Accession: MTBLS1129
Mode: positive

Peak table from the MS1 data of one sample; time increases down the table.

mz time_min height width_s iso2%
946.904 3.77 7.0e3 2 -
653.213 3.77 7.0e3 3 -
861.045 3.77 6.9e3 2 -
747.409 3.77 6.7e3 2 -
653.358 3.77 6.7e3 3 -
853.059 3.77 6.6e3 2 -
933.759 3.77 6.5e3 3 -
658.777 3.77 6.4e3 2 -
789.255 3.77 6.3e3 3 -
711.386 3.77 6.2e3 2 -
658.492 3.77 6.1e3 2 -
861.251 3.77 6.1e3 2 -
788.754 3.77 6.0e3 3 -
921.278 3.77 5.9e3 3 -
929.271 3.77 5.9e3 3 -
767.907 3.77 5.9e3 2 -
892.747 3.77 5.8e3 4 -
653.067 3.77 5.7e3 3 -
860.849 3.77 5.4e3 2 -
747.608 3.77 5.3e3 3 -
868.476 3.77 5.2e3 3 -
717.711 3.77 5.2e3 2 -
717.542 3.77 4.9e3 2 -
926.076 3.77 4.8e3 3 -
929.070 3.77 4.6e3 2 -
653.498 3.77 4.5e3 3 -
711.220 3.77 4.4e3 2 -
929.674 3.77 4.1e3 2 -
925.880 3.77 3.8e3 3 -
747.007 3.77 3.5e3 2 -
774.396 3.77 3.4e3 3 -
857.855 3.77 3.3e3 2 -
711.720 3.77 3.3e3 2 -
718.046 3.77 3.2e3 2 -
933.504 3.77 3.2e3 4 -
734.399 3.77 3.1e3 3 -
946.103 3.77 3.0e3 2 -
926.479 3.77 3.0e3 3 -
734.568 3.77 2.9e3 4 -
954.095 3.77 2.7e3 2 -
658.348 3.77 2.5e3 3 -
924.676 3.77 2.4e3 2 -
857.655 3.77 2.4e3 2 -
703.572 3.77 2.4e3 7 -
747.208 3.78 6.4e3 2 -
918.292 3.78 5.9e3 3 -
765.408 3.78 5.7e3 3 -
929.481 3.78 5.3e3 3 -
658.921 3.78 5.0e3 2 -
868.227 3.78 4.5e3 3 -
947.104 3.78 4.1e3 2 -
919.092 3.78 3.4e3 2 -
774.559 3.78 3.3e3 2 -
881.277 3.78 3.1e3 2 -
772.914 3.78 3.1e3 2 -
659.064 3.78 3.1e3 2 -
771.904 3.78 2.9e3 2 -
653.641 3.78 2.8e3 2 -
652.921 3.78 2.7e3 2 -
714.596 3.78 2.6e3 2 -
858.054 3.78 2.5e3 3 -
843.455 3.78 2.5e3 2 -
766.699 3.79 3.1e3 3 -
572.314 3.79 3.0e3 2 -
401.115 3.79 2.9e3 2 -
572.482 3.79 2.5e3 2 -
231.910 3.80 5.6e3 4 -
835.437 3.80 3.9e3 2 -
732.556 3.80 3.9e3 17 -
686.773 3.80 3.7e3 3 -
686.376 3.80 2.6e3 2 -
827.850 3.80 5.0e3 3 -
819.064 3.80 4.7e3 2 -
686.576 3.80 3.6e3 3 -
828.247 3.80 3.1e3 2 -
827.645 3.81 4.4e3 2 -
828.050 3.81 4.2e3 2 -
219.896 3.81 3.5e3 7 -
819.397 3.81 3.2e3 2 -
845.624 3.81 3.1e3 4 -
260.925 3.81 2.8e3 10 -
845.456 3.81 2.4e3 2 -
844.251 3.83 8.4e3 2 -
844.450 3.83 6.9e3 3 -
844.652 3.83 4.4e3 2 -
398.762 3.83 4.1e3 23 -
204.174 3.83 3.8e3 2 -
657.823 3.83 2.5e3 1 -
844.049 3.83 7.4e3 2 -
315.178 3.83 4.3e3 3 -
282.903 3.83 3.5e3 11 -
844.853 3.83 3.3e3 2 -
676.798 3.83 3.3e3 2 -
806.570 3.84 3.5e3 3 -
733.016 3.84 3.4e3 3 -
808.042 3.84 2.9e3 2 -
804.431 3.84 2.9e3 2 -
807.641 3.84 4.0e3 2 -
807.436 3.84 3.5e3 2 -
389.251 3.84 2.9e3 3 -
892.738 3.85 2.6e3 3 -
759.571 3.85 5.6e3 24 -
866.866 3.86 3.9e3 2 -
785.043 3.86 3.7e3 3 -
778.415 3.87 3.4e3 2 -
876.624 3.87 2.8e3 3 -
783.566 3.87 3.6e3 4 -
785.584 3.88 3.9e3 4 -
736.688 3.88 3.5e3 3 -
330.147 3.88 5.0e3 2 -
758.568 3.89 1.4e4 24 -
780.552 3.89 6.9e3 13 -
806.573 3.89 2.8e3 3 -
969.309 3.90 2.8e3 2 -
724.392 3.90 3.1e3 1 -
784.584 3.91 7.2e3 15 -
763.410 3.91 3.9e3 4 -
808.097 3.91 3.3e3 3 -
918.602 3.91 3.1e3 2 -
969.518 3.91 2.8e3 2 -
726.863 3.91 3.5e3 2 -
950.237 3.91 3.3e3 5 -
807.925 3.91 3.2e3 2 -
861.063 3.92 3.8e3 3 -
801.180 3.92 3.2e3 2 -
818.940 3.93 6.8e3 2 -
655.355 3.93 6.7e3 3 -
819.192 3.93 5.9e3 3 -
655.555 3.93 5.7e3 2 -
782.566 3.93 5.7e3 8 -
810.597 3.93 5.0e3 12 -
727.052 3.93 2.6e3 2 -
745.387 3.93 4.1e3 3 -
655.153 3.93 4.0e3 2 -
889.233 3.93 3.6e3 4 -
785.365 3.94 9.8e3 2 -
310.201 3.94 7.2e3 2 -
655.755 3.94 4.3e3 2 -
818.690 3.94 3.4e3 2 -
983.858 3.94 3.3e3 3 -
942.166 3.94 1.1e4 2 -
773.409 3.94 3.6e3 3 -
774.994 3.94 3.6e3 3 -
783.424 3.94 3.0e3 4 -
903.815 3.94 2.6e3 3 -
785.253 3.95 7.6e3 3 -
918.471 3.95 4.7e3 2 -
774.841 3.95 3.9e3 2 -
763.300 3.95 3.2e3 2 -
904.064 3.95 2.6e3 2 -
942.371 3.96 1.1e4 4 -
942.502 3.96 9.3e3 4 -
883.660 3.96 8.2e3 4 -
893.536 3.96 3.0e3 1 -
834.208 3.96 2.9e3 3 -
946.189 3.96 1.4e4 3 -
831.563 3.96 9.7e3 2 -
723.187 3.96 5.7e3 3 -
739.967 3.96 5.6e3 3 -
744.083 3.96 5.5e3 3 -
843.442 3.96 5.2e3 6 -
723.384 3.96 4.5e3 9 -
739.853 3.96 3.1e3 4 -
847.949 3.96 2.7e3 2 -
890.944 3.97 2.0e4 3 -
883.407 3.97 1.2e4 4 -
891.061 3.97 1.2e4 3 -
785.423 3.97 8.7e3 3 -
832.333 3.97 5.9e3 3 -
798.161 3.97 5.4e3 4 -
740.081 3.97 5.1e3 3 -
765.504 3.97 4.2e3 4 -
948.753 3.97 3.7e3 3 -
841.560 3.97 1.8e4 6 -
841.670 3.97 1.3e4 3 -
631.339 3.97 1.1e4 2 -
721.578 3.97 9.2e3 3 -
746.394 3.97 3.3e3 2 -
688.779 3.98 1.3e4 3 -
946.624 3.98 1.0e4 3 -
688.918 3.98 4.9e3 3 -
706.876 3.98 3.7e3 3 -
606.252 3.98 3.7e3 2 -
832.212 3.98 3.6e3 2 -
844.718 3.98 3.5e3 3 -
941.376 3.98 3.3e3 3 -
723.197 3.98 6.8e3 3 -
805.745 3.98 3.2e3 3 -
806.573 3.98 3.1e3 3 -
947.497 3.98 2.6e3 2 -
831.505 3.99 7.9e3 3 -
836.813 3.99 5.2e3 6 -
893.235 3.99 4.1e3 3 -
842.443 3.99 6.8e3 3 -
658.920 3.99 5.1e3 1 -
888.908 3.99 3.6e3 4 -
812.824 3.99 2.9e3 2 -
843.276 3.99 2.7e3 2 -
788.951 4.00 7.5e3 2 -
956.217 4.00 6.8e3 3 -
